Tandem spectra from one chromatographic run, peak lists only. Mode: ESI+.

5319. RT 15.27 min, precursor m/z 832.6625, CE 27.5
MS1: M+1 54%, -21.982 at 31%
832.666, 999;
91.954, 12;
652.607, 12;
184.075, 12;
91.949, 10;
649.523, 9;
426.273, 6;
448.143, 6;
385.154, 5;
64.972, 5;
86.097, 5

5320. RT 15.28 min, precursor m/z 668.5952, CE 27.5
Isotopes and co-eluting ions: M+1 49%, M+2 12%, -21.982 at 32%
668.598, 999;
91.953, 50;
100.087, 12;
84.112, 12;
126.102, 12;
270.750, 11;
55.003, 9

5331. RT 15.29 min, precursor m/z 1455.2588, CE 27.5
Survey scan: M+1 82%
626.586, 999;
750.575, 905;
913.752, 334;
832.647, 316;
105.025, 225

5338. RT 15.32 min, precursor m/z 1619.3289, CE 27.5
626.589, 999;
750.582, 781;
809.651, 243;
1463.974, 110;
555.705, 93;
313.649, 87;
229.183, 84;
296.487, 77;
159.179, 68;
146.913, 67;
182.553, 65;
163.633, 58;
156.493, 57;
116.812, 54

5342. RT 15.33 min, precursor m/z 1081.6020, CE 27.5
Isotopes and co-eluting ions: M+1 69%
626.588, 999;
750.579, 803;
809.657, 373;
91.950, 233;
146.983, 226;
86.097, 170;
152.181, 161;
91.955, 151;
219.757, 144;
115.131, 132

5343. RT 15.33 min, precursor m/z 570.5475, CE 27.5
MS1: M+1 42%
570.552, 999;
95.086, 703;
57.070, 689;
91.950, 604;
81.070, 559;
71.086, 478;
85.102, 406;
135.117, 395;
225.221, 388;
91.955, 372;
67.055, 372;
83.086, 353;
109.101, 343;
145.105, 247

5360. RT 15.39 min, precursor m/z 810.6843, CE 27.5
184.074, 999;
627.591, 714;
264.269, 282;
751.584, 236;
146.982, 210;
86.097, 209;
626.587, 109;
91.951, 53;
282.280, 41

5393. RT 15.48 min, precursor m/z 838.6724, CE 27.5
184.074, 999;
838.675, 557;
146.982, 419;
655.605, 239;
86.097, 225;
91.950, 127;
633.581, 95;
654.613, 86;
779.601, 71;
582.239, 46;
171.074, 45;
163.099, 43;
252.082, 42;
94.965, 42

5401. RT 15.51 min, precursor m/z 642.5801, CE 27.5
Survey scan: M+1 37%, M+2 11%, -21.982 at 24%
642.581, 999;
91.949, 124;
410.407, 32;
234.161, 32

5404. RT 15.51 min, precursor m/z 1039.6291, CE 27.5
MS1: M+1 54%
776.595, 999;
652.602, 962;
835.663, 393;
86.097, 234;
91.948, 224;
91.954, 165;
146.982, 162;
732.647, 121;
625.118, 105;
381.841, 101;
135.970, 98;
139.033, 97

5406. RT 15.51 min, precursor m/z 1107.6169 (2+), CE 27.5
835.672, 999;
776.595, 994;
652.601, 664;
1356.367, 128;
887.744, 125;
660.196, 124;
1412.246, 123;
385.392, 119;
845.561, 114;
517.482, 108

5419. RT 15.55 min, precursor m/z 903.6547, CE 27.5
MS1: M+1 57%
652.602, 999;
776.595, 561;
184.074, 212;
86.097, 210;
835.670, 155;
146.982, 106;
91.951, 61

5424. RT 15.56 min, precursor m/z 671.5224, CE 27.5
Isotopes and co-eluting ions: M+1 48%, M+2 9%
671.523, 999;
91.950, 682;
199.059, 163;
433.235, 159;
71.086, 156

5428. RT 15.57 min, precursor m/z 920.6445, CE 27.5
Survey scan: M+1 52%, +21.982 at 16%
652.603, 999;
776.602, 843;
91.949, 436;
86.097, 376;
184.074, 298;
91.955, 284;
835.667, 195;
202.848, 194;
146.982, 192;
366.799, 177;
221.175, 173;
218.249, 170;
346.721, 168

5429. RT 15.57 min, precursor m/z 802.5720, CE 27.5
184.074, 999;
185.078, 208;
802.572, 196;
91.952, 135;
167.981, 97;
186.079, 40;
318.002, 37;
666.170, 36;
185.992, 34;
463.882, 31;
382.769, 31;
286.892, 31;
755.400, 30

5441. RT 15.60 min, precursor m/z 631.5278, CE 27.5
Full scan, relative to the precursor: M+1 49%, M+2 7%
631.527, 999;
91.952, 740;
278.030, 240;
63.029, 182

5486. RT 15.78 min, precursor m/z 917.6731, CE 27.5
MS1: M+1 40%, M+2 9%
666.616, 999;
91.950, 589;
790.606, 528;
86.097, 281;
917.676, 264;
146.982, 205;
494.441, 171;
226.822, 148;
399.951, 143;
285.276, 140;
358.939, 135;
121.060, 131;
176.132, 126

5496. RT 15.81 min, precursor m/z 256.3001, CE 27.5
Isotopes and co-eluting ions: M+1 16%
256.301, 999;
60.081, 12

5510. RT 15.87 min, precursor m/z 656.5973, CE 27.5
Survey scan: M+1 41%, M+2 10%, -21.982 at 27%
656.597, 999;
91.952, 139;
72.955, 59;
616.286, 45;
219.276, 44;
146.082, 42;
337.184, 41;
362.112, 40;
268.851, 36;
402.917, 36;
64.081, 30;
62.961, 28

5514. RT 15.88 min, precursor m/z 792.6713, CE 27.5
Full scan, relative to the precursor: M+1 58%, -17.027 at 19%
262.254, 999;
184.074, 374;
91.953, 115;
185.078, 84;
250.253, 79;
280.263, 69;
150.895, 50;
272.086, 49;
336.673, 48;
58.986, 45;
61.954, 45

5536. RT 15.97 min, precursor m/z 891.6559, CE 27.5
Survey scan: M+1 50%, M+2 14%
640.602, 999;
764.595, 682;
86.097, 229;
823.669, 152;
146.982, 129;
91.954, 45;
84.955, 40

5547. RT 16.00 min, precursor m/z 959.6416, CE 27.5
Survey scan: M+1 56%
640.603, 999;
764.595, 657;
86.097, 203;
146.982, 168;
823.679, 151;
91.954, 108;
91.948, 61;
84.955, 55;
732.339, 41;
888.674, 38;
127.848, 35;
390.178, 34;
113.081, 33;
107.997, 31

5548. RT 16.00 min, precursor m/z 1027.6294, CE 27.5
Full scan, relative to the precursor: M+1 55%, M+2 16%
764.595, 999;
640.603, 939;
823.665, 316;
91.950, 185;
86.097, 163;
146.982, 94;
91.956, 85;
873.698, 63;
354.903, 56;
309.278, 55;
84.954, 49;
519.814, 47

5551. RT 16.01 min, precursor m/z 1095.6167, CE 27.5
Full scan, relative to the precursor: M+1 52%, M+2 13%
640.603, 999;
764.596, 823;
823.672, 352;
91.953, 314;
86.097, 181;
146.981, 144;
428.261, 93;
598.930, 88;
108.040, 84;
878.840, 81;
992.279, 80

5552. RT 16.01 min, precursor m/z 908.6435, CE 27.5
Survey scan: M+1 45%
640.604, 999;
764.592, 796;
91.951, 438;
86.097, 317;
146.982, 124;
393.192, 117;
536.732, 115;
74.933, 100

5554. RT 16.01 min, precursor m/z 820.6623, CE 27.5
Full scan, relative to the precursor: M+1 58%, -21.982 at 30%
820.669, 999;
184.075, 363;
91.953, 217;
450.476, 79;
172.171, 67;
449.123, 67;
365.087, 65;
117.095, 64;
167.842, 59;
65.921, 59;
88.059, 54

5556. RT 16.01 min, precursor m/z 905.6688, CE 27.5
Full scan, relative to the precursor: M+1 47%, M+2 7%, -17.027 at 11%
184.074, 999;
640.601, 512;
764.601, 325;
91.949, 229;
86.097, 207;
91.955, 121;
185.078, 116;
146.982, 87;
597.859, 74;
265.767, 71;
257.885, 61;
91.016, 57;
139.971, 54;
152.835, 54

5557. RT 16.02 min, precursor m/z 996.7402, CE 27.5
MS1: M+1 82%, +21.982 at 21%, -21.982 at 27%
387.291, 999;
91.950, 521;
219.176, 382;
392.293, 214;
93.070, 163;
724.329, 146;
476.884, 144;
233.740, 130;
201.803, 130

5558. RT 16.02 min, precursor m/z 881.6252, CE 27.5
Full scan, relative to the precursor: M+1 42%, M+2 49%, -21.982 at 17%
640.605, 999;
764.592, 724;
91.954, 618;
91.948, 325;
184.074, 316;
86.097, 301;
242.964, 157;
394.890, 156;
307.932, 147;
192.858, 143

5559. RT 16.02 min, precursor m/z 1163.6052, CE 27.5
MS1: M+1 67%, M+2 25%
91.951, 999;
764.594, 894;
823.666, 842;
640.604, 799;
654.358, 205;
547.096, 190;
270.195, 175;
86.097, 153

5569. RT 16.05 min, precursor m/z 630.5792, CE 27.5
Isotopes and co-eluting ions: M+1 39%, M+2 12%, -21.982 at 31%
630.582, 999;
91.952, 131;
262.254, 85;
70.064, 56;
520.824, 54;
128.962, 44;
197.150, 39;
70.879, 33

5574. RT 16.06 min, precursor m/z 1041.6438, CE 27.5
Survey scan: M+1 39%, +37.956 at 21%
640.601, 999;
764.595, 971;
91.953, 708;
823.663, 351;
86.097, 316;
146.982, 201;
570.470, 165;
87.031, 137;
104.874, 135

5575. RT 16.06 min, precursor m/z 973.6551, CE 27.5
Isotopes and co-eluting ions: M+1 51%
640.598, 999;
764.586, 506;
91.954, 428;
91.948, 240;
86.097, 200;
729.337, 190;
823.669, 189;
204.871, 173;
253.063, 157

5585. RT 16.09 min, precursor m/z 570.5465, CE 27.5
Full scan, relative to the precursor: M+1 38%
95.086, 999;
81.070, 736;
69.070, 729;
570.548, 692;
85.102, 670;
91.950, 575;
71.086, 534;
91.955, 443;
57.070, 430;
83.086, 401;
67.055, 400;
145.843, 382;
240.101, 369;
121.102, 356

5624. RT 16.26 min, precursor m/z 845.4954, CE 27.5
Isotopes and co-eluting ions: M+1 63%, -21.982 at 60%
239.096, 999;
225.044, 588;
299.063, 374;
167.056, 332;
221.086, 152;
91.058, 116;
295.104, 115;
91.948, 106;
91.954, 106;
369.122, 81;
313.112, 75;
227.022, 71;
184.074, 66;
73.047, 57

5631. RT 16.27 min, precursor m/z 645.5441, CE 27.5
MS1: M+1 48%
645.544, 999;
91.951, 464;
590.426, 123;
555.230, 120;
479.350, 110;
356.014, 109;
270.806, 97;
146.162, 95;
69.988, 90;
57.070, 89

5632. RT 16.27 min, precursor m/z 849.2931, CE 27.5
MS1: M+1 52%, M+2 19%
91.952, 999;
239.095, 635;
225.044, 565;
184.074, 427;
240.095, 390;
311.863, 279;
459.152, 269;
192.982, 263;
513.600, 243;
302.956, 233;
148.162, 221;
85.079, 216;
168.192, 215;
163.142, 210

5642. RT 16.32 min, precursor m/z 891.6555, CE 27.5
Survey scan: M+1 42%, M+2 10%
640.603, 999;
764.595, 619;
823.666, 212;
86.097, 211;
91.953, 202;
146.982, 165;
307.959, 72;
184.073, 68;
286.846, 67

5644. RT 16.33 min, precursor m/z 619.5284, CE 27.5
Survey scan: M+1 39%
619.529, 999;
264.270, 617;
265.273, 414;
91.953, 135;
282.281, 102;
252.270, 77;
283.283, 76;
313.274, 56;
420.479, 45;
536.744, 42;
488.673, 40;
250.255, 38;
165.116, 37;
359.003, 36

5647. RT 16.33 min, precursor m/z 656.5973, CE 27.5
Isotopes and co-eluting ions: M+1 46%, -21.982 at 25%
656.598, 999;
91.950, 155;
439.378, 151;
151.019, 48;
91.955, 47;
339.047, 46;
134.925, 44

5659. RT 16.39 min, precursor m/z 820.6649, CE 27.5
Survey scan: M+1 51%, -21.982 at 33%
820.667, 999;
184.074, 40;
91.948, 26;
91.954, 25;
604.660, 12;
153.971, 12;
86.078, 11;
78.979, 9

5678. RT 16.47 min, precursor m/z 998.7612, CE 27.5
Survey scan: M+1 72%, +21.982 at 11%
389.307, 999;
91.953, 542;
219.175, 339;
712.529, 244;
95.086, 242;
102.995, 214;
552.990, 204;
413.939, 202;
398.451, 190

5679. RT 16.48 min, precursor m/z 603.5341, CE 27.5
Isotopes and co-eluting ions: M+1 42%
603.529, 999;
91.949, 265;
91.955, 224;
81.071, 149;
337.854, 129;
377.711, 123;
179.057, 122;
204.961, 107;
141.840, 106;
100.024, 105;
218.909, 103;
53.942, 98

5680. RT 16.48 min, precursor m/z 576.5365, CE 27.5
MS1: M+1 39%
91.950, 999;
144.595, 269;
232.212, 262;
79.649, 256;
58.535, 252;
113.298, 251;
87.341, 241;
53.501, 240;
65.244, 237;
68.103, 231;
86.907, 215;
62.833, 208

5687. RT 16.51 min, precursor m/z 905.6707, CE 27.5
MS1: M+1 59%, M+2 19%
654.617, 999;
184.074, 807;
778.616, 721;
91.953, 289;
86.097, 288;
146.983, 135;
189.924, 108;
243.007, 102

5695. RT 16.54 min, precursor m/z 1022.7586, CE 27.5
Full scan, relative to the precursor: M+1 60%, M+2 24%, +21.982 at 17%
385.274, 999;
219.175, 553;
91.954, 415;
335.330, 346;
91.949, 267;
420.327, 233;
603.772, 230;
871.314, 218;
639.215, 212;
363.407, 211;
81.116, 181

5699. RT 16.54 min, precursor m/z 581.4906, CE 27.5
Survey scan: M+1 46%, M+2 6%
581.492, 999;
91.954, 500;
268.303, 273;
175.806, 243;
98.965, 216

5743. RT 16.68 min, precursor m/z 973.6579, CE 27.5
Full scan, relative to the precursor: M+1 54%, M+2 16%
654.618, 999;
778.612, 619;
837.684, 298;
86.097, 202;
91.949, 181;
146.983, 97;
353.957, 61;
951.807, 56;
437.186, 55;
120.972, 53;
466.966, 49

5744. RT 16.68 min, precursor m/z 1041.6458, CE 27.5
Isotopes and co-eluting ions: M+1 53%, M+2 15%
778.612, 999;
654.619, 817;
837.682, 440;
86.097, 284;
91.954, 238;
91.947, 109;
423.291, 70;
72.915, 59

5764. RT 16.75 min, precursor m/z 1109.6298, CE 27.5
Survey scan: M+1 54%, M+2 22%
654.619, 999;
778.610, 925;
837.684, 400;
86.097, 154;
91.949, 139;
91.955, 127;
146.982, 93;
361.268, 64;
516.952, 61;
440.286, 60;
619.147, 57;
487.897, 54;
81.875, 53;
86.005, 49

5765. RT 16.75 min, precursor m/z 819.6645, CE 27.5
184.074, 999;
185.078, 284;
186.079, 214;
86.097, 50;
187.082, 41;
91.950, 38

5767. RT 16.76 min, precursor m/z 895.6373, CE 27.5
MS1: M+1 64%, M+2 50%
654.621, 999;
778.614, 762;
86.097, 359;
184.074, 317;
146.982, 258;
837.679, 199;
91.949, 165;
91.955, 145;
265.090, 91;
185.077, 87;
167.984, 84;
843.838, 84;
68.961, 73;
372.395, 73

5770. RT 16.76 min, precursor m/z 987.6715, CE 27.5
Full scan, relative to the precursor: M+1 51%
654.619, 999;
778.609, 829;
91.953, 545;
86.097, 285;
146.983, 157;
848.605, 134;
223.849, 121;
369.257, 119;
758.386, 119;
270.700, 110;
131.846, 93

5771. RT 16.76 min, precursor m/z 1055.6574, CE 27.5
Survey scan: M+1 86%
654.617, 999;
778.611, 836;
837.683, 572;
91.954, 274;
91.948, 253;
86.097, 167;
766.911, 118;
234.993, 117;
656.404, 117;
168.126, 110;
366.008, 110;
76.873, 103

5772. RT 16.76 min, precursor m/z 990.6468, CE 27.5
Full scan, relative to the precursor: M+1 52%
654.625, 999;
778.602, 663;
91.954, 524;
854.604, 361;
91.948, 332;
284.733, 218;
762.128, 201;
263.746, 199;
376.239, 196;
240.049, 191

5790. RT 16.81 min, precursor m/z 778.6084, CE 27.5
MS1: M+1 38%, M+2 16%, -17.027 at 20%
654.618, 999;
146.983, 438;
184.074, 313;
91.948, 230;
91.954, 225;
55.912, 105;
94.929, 99

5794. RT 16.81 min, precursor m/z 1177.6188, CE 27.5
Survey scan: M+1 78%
778.612, 999;
654.619, 939;
837.680, 847;
91.953, 528;
86.097, 240;
1175.228, 187;
327.774, 183;
835.608, 160;
1020.164, 144;
1050.263, 136;
99.881, 115

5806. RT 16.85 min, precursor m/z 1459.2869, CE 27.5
654.617, 999;
655.621, 967;
779.612, 776;
778.608, 675;
838.684, 216;
146.982, 210;
837.682, 190;
849.128, 140;
960.509, 130;
780.597, 127;
496.400, 122;
137.138, 105;
128.050, 103

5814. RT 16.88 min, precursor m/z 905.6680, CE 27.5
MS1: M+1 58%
654.618, 999;
778.611, 700;
86.097, 250;
837.687, 184;
146.982, 145;
184.074, 127

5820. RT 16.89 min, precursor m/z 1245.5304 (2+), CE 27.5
778.611, 999;
654.620, 859;
837.684, 787;
779.609, 292;
655.623, 205;
838.684, 127;
1540.378, 72;
381.214, 63;
544.422, 60;
243.415, 58;
209.067, 53;
256.560, 50;
247.601, 49;
231.108, 41

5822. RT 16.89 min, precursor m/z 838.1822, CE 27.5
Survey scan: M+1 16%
654.618, 999;
86.097, 364;
778.610, 294;
655.620, 290;
146.982, 275;
779.615, 126;
91.949, 95;
91.955, 56;
614.619, 32

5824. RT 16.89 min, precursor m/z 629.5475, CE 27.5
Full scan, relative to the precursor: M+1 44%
629.548, 999;
91.949, 205;
506.003, 88;
368.997, 83;
62.990, 62

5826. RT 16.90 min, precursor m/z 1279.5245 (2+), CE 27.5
778.610, 999;
654.617, 795;
837.693, 640;
779.615, 331;
655.624, 297;
838.692, 245;
773.639, 159;
564.837, 117;
239.814, 108;
309.022, 106;
194.246, 98;
203.577, 87;
213.594, 84

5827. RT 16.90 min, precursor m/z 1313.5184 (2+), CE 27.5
778.612, 999;
837.695, 868;
654.620, 612;
779.617, 332;
655.623, 226;
1509.761, 182;
689.872, 174;
250.460, 143;
210.098, 117;
204.995, 110;
187.140, 102

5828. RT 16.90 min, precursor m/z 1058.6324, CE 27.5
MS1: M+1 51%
91.952, 999;
778.608, 553;
654.617, 509;
837.677, 290;
326.355, 235;
86.097, 224;
926.490, 218;
235.144, 201;
581.549, 177;
77.959, 165

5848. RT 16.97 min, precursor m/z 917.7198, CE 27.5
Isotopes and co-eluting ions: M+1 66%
917.724, 999;
637.484, 373;
91.953, 197;
319.226, 120;
734.615, 109;
86.097, 80;
599.504, 76;
621.478, 68;
702.869, 63;
146.983, 59;
168.053, 55;
274.055, 54;
192.903, 51;
109.006, 49

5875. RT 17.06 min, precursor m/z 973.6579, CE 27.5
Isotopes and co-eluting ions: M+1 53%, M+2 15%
654.618, 999;
778.612, 849;
91.951, 463;
86.097, 201;
146.982, 128;
837.683, 128;
80.913, 93;
653.510, 90;
119.127, 82;
105.895, 74

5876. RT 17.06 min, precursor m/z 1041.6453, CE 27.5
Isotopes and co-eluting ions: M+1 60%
778.612, 999;
654.617, 947;
837.674, 400;
91.953, 390;
86.097, 249;
261.319, 131;
395.998, 125;
737.229, 122;
541.409, 119

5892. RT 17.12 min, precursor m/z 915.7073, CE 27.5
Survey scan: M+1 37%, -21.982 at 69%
915.708, 999;
91.951, 839;
635.461, 497;
317.211, 351;
656.354, 184;
359.009, 165;
354.790, 162;
343.183, 161;
63.886, 141

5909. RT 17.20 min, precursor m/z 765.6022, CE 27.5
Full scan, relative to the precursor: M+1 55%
765.595, 999;
91.954, 959;
91.948, 561;
755.296, 390;
237.971, 376;
318.976, 376;
593.353, 350;
374.031, 340;
189.909, 338;
342.401, 331;
164.855, 287

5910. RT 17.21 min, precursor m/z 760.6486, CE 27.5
184.074, 999;
463.380, 153;
91.952, 143;
127.113, 92;
185.079, 78;
599.498, 57;
67.055, 50;
226.954, 50;
592.830, 47;
339.244, 47;
608.997, 46;
66.895, 45;
138.122, 45;
86.097, 43

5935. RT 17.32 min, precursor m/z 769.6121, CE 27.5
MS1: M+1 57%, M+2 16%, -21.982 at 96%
769.613, 999;
91.954, 50;
91.949, 49;
596.824, 29;
465.380, 28;
562.907, 26;
194.778, 22;
67.927, 21

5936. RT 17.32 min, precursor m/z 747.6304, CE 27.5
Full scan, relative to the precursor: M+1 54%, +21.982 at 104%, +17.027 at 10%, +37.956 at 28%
233.118, 999;
91.954, 301;
421.276, 197;
302.205, 106;
227.201, 103;
617.266, 102;
477.338, 102;
503.814, 94;
667.305, 88;
215.109, 84;
66.009, 68;
54.965, 65;
56.016, 63

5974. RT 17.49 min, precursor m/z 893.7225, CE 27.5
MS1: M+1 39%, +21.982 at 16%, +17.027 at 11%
893.718, 999;
91.952, 901;
146.982, 330;
184.075, 267;
611.459, 262;
86.097, 222;
127.048, 181

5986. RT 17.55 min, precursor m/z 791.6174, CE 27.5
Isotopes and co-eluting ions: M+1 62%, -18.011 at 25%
791.616, 999;
184.075, 608;
91.954, 557;
91.948, 533;
368.187, 287;
532.498, 275;
254.985, 244;
107.073, 226;
95.968, 221;
109.968, 208

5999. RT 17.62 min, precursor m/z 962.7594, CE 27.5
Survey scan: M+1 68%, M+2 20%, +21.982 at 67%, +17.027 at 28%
282.280, 999;
282.250, 81;
383.119, 49;
573.858, 49;
91.950, 47;
485.920, 46;
375.214, 45;
204.880, 44

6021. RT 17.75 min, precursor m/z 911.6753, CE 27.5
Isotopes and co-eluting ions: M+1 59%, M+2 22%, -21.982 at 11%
289.177, 999;
911.675, 555;
91.951, 466;
607.432, 231;
407.188, 108;
182.834, 97;
384.124, 94;
371.794, 91;
401.831, 90;
224.065, 88

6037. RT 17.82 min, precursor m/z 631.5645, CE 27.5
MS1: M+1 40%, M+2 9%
631.556, 999;
91.951, 199;
219.746, 82;
553.367, 76;
133.087, 75;
549.357, 74;
478.896, 69;
332.189, 68;
610.966, 67;
278.949, 67;
195.027, 66;
124.002, 63;
63.986, 61

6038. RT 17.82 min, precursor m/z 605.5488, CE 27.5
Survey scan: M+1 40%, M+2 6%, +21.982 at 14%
605.548, 999;
91.954, 179;
93.037, 97;
382.444, 94;
361.675, 91;
406.673, 88;
273.008, 87;
211.773, 77

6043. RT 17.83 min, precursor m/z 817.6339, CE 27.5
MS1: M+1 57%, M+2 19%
184.074, 999;
91.952, 271;
817.629, 148;
579.003, 95;
515.860, 90;
780.555, 88;
186.078, 86;
185.078, 83;
729.183, 78;
401.386, 67;
130.908, 65;
208.926, 62;
104.102, 61;
71.009, 61

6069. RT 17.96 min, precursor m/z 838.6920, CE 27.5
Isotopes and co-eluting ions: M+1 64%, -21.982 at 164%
91.953, 999;
184.074, 654;
71.086, 653;
85.101, 627;
226.952, 497;
121.102, 369;
81.070, 362;
337.276, 355;
95.086, 335;
671.798, 334;
91.948, 327;
660.091, 321;
655.617, 314;
189.076, 308

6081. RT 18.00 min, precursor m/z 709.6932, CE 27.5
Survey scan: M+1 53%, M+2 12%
91.950, 999;
60.056, 951;
176.072, 301;
637.944, 265;
144.085, 248;
249.876, 247;
401.332, 246;
106.075, 234;
241.141, 230;
145.062, 221;
52.971, 196

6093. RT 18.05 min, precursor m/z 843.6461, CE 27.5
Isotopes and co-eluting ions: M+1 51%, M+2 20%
184.074, 999;
843.643, 160;
91.951, 134;
333.699, 32

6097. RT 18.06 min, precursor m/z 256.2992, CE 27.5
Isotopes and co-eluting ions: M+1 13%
256.301, 999;
60.081, 14

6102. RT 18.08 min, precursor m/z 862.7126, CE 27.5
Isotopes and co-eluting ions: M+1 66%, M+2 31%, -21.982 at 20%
862.712, 999;
91.952, 326;
534.451, 76;
64.891, 67

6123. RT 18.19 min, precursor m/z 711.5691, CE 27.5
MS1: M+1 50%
711.571, 999;
325.214, 830;
343.226, 592;
91.949, 129;
327.231, 115;
343.190, 63;
79.063, 50;
576.502, 50;
533.596, 49;
273.132, 46;
399.297, 43

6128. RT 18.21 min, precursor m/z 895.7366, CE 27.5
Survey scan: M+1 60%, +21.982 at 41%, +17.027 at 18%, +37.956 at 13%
895.735, 999;
91.953, 389;
146.982, 313;
184.074, 179;
639.495, 153;
613.473, 139;
348.226, 121;
260.991, 121;
134.951, 119;
537.906, 118;
540.636, 115;
810.448, 112

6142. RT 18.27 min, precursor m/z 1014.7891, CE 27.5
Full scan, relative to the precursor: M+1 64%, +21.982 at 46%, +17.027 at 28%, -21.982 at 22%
282.280, 999;
310.312, 900;
91.950, 474;
562.953, 99;
587.879, 98

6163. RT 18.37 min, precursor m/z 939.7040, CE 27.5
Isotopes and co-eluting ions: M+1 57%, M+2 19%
317.210, 999;
939.708, 435;
635.464, 172;
645.489, 103;
659.468, 79;
91.949, 37;
67.054, 32

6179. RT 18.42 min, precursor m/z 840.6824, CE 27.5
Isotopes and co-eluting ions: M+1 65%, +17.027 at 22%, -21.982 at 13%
91.954, 999;
197.082, 648;
91.948, 631;
123.117, 423;
81.070, 360;
597.324, 320

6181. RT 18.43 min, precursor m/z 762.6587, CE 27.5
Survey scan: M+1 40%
91.951, 999;
184.074, 417;
575.508, 364;
465.394, 361;
753.306, 349;
272.273, 286;
456.267, 286;
509.266, 254;
177.066, 253;
755.972, 252;
281.029, 252;
57.070, 213

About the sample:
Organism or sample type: Mus musculus
Acquired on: Thermo Q Exactive Orbitrap
Sample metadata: material: blood plasma; treatment: dimethyl fumarate; medium: high-fat diet; diet: HFD; sample source: Plasma; chromatography: Reversed phase; Thermo Acclaim C30 (150 x 2.1mm,3um)
Dataset: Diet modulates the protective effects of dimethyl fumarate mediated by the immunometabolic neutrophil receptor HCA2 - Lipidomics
